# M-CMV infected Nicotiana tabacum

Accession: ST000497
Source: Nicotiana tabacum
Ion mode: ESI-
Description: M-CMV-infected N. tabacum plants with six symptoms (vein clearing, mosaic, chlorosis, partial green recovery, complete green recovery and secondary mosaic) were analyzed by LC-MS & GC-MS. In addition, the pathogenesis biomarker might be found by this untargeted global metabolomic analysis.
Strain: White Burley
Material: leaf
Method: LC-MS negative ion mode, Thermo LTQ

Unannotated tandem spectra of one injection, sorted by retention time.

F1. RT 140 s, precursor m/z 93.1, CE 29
mz,intensity
60.0,100

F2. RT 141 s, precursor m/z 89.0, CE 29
mz,intensity
88.7,100
87.9,30

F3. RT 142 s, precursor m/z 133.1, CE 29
mz,intensity
132.9,100
114.9,2

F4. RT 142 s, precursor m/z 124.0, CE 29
mz,intensity
61.7,100
79.7,63
123.8,29
79.1,15
104.8,14
103.7,7
91.9,4
92.9,2
106.0,2
59.7,1

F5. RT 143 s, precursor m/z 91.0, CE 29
mz,intensity
90.7,100
77.0,1
73.9,1

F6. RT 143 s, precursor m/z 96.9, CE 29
mz,intensity
96.7,100
52.8,3

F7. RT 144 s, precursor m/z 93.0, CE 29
mz,intensity
92.9,100
73.9,1

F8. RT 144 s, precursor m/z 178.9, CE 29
mz,intensity
160.8,100
142.8,65
134.9,33
118.8,32
88.7,28
86.8,12
112.9,12
130.9,10
133.0,9
106.5,8
159.0,8
134.0,7
148.9,7
179.0,6
140.8,5
163.9,4
101.0,4
124.7,3
116.9,3
70.8,3
151.0,3
149.9,3
114.7,2
136.0,2
129.9,2
127.8,2
161.8,1
96.9,1

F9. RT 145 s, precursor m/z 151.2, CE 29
mz,intensity
150.8,100
132.9,26
99.8,21
135.8,14
98.9,14
118.8,10
121.9,9
131.9,9
106.9,9
88.8,8
133.9,7
130.9,5
105.9,5
100.8,3
92.9,3
73.8,2
122.7,2
50.9,2
70.8,2
136.6,2
102.9,1
87.8,1
105.0,1
92.0,1
90.0,1

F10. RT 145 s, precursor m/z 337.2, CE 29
mz,intensity
190.8,100
172.9,10
163.0,8
191.9,4

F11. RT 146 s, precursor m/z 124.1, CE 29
mz,intensity
61.7,100
79.6,76
123.9,23
104.9,13
91.9,5
103.9,5
92.9,3
59.7,3
105.8,2
94.8,1
91.2,1

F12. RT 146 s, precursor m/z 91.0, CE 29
mz,intensity
90.7,100
73.0,1
76.0,1
61.9,1
60.0,1

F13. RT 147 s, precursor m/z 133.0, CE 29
mz,intensity
132.9,100
114.8,3

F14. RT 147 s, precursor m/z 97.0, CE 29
mz,intensity
96.7,100
52.8,3

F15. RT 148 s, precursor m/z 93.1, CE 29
mz,intensity
92.8,100
73.9,1
72.9,1
60.9,1

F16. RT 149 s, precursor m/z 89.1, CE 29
mz,intensity
88.8,100
70.9,1

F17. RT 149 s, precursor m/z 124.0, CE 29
mz,intensity
61.7,100
79.6,89
123.7,25
104.9,11
92.8,5
104.3,5
59.7,3
91.9,2
105.9,1

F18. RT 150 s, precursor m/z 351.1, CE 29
mz,intensity
248.9,100
333.1,20
112.9,11
250.0,10
231.0,8
174.9,4
334.0,3
267.2,2
291.2,2
240.9,2
101.0,1
242.0,1
243.0,1
156.7,1

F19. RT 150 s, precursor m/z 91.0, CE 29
mz,intensity
90.7,100
58.9,1
63.0,1

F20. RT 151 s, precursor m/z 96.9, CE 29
mz,intensity
96.8,100
52.7,3

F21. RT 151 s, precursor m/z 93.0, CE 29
mz,intensity
92.8,100
59.9,1
61.9,1

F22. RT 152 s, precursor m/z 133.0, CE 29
mz,intensity
132.9,100
114.8,4
88.9,1

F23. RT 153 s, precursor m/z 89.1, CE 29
mz,intensity
88.9,100
74.9,1
76.9,1

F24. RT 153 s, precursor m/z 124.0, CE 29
mz,intensity
61.8,100
79.7,78
123.9,32
104.8,19
104.1,6
105.9,4
92.9,3
91.8,3
60.0,3

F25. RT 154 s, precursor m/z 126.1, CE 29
mz,intensity
126.0,100
125.1,24

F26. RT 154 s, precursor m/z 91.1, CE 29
mz,intensity
90.8,100
88.9,1
58.9,1
75.9,1

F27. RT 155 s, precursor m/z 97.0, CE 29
mz,intensity
96.7,100
52.6,3

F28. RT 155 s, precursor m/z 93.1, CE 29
mz,intensity
92.8,100
60.0,1

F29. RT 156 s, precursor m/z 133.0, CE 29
mz,intensity
132.8,100
114.8,3
88.9,1

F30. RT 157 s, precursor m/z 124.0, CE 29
mz,intensity
61.7,100
79.9,40
123.9,34
79.3,26
104.8,14
103.8,5
78.7,3
92.9,3
105.8,2
59.7,2
90.8,1
91.7,1
66.1,1

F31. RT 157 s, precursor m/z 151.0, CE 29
mz,intensity
150.9,100
132.8,17
99.7,15
121.9,10
135.8,7
119.0,7
130.8,5
98.7,5
88.8,4
131.9,3
107.0,3
123.9,3
133.9,3
100.9,2
121.1,1
58.7,1
118.3,1
105.7,1
107.9,1
137.1,1
65.9,1

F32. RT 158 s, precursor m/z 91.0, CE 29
mz,intensity
90.9,100
88.9,1

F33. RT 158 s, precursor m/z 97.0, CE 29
mz,intensity
96.9,100
52.7,4

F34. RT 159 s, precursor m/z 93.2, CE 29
mz,intensity
92.8,100
72.0,1
73.9,1

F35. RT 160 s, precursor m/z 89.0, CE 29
mz,intensity
88.8,100
87.9,25

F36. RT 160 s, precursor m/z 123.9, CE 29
mz,intensity
61.7,100
79.8,57
123.8,35
79.2,25
104.8,23
91.8,7
103.9,6
90.7,3
59.7,2
78.1,2
105.7,1
92.7,1
107.7,1

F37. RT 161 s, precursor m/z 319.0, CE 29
mz,intensity
137.9,100
184.0,75
181.9,33
301.1,9
274.9,8
182.8,8
257.0,4
140.0,2
122.9,2
247.2,2
138.9,2
185.0,2
302.2,2
258.1,1

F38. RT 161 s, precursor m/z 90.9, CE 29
mz,intensity
90.8,100
88.9,1
70.9,1
60.0,1

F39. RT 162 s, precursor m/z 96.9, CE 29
mz,intensity
96.8,100
52.8,3

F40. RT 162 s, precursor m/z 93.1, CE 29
mz,intensity
92.7,100
73.9,1

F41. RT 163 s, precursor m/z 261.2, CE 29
mz,intensity
187.0,100
125.0,37
168.9,9
188.0,4
126.1,1

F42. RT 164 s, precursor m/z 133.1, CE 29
mz,intensity
132.8,100
114.9,3
113.9,1

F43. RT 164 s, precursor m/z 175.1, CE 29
mz,intensity
175.0,100
74.7,50
128.9,9
72.8,5
56.7,3
130.7,3
156.9,1

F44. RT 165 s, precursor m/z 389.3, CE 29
mz,intensity
247.0,100
233.1,67
172.9,63
159.0,53
248.1,9
234.1,9
173.9,6
261.0,5
110.9,4
159.9,3
141.0,3
186.9,3
344.9,1
262.2,1
215.1,1
371.2,1

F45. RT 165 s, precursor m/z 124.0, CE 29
mz,intensity
61.7,100
79.6,70
123.8,33
104.9,15
79.0,8
59.8,5
105.9,3
91.8,3
103.8,3
90.9,2
92.8,2

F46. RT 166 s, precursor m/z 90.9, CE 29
mz,intensity
90.7,100
88.9,1

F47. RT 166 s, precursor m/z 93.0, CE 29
mz,intensity
92.7,100
62.0,1

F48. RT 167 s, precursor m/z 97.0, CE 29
mz,intensity
96.7,100
52.7,3

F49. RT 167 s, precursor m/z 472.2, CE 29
mz,intensity
454.3,100
326.1,10
228.2,5
455.2,3
225.0,1

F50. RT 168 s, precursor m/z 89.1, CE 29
mz,intensity
88.8,100
87.8,15

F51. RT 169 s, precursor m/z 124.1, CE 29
mz,intensity
61.8,100
79.7,78
123.8,31
104.7,15
103.8,7
105.8,3
92.8,3
91.7,2
59.9,2
78.2,2
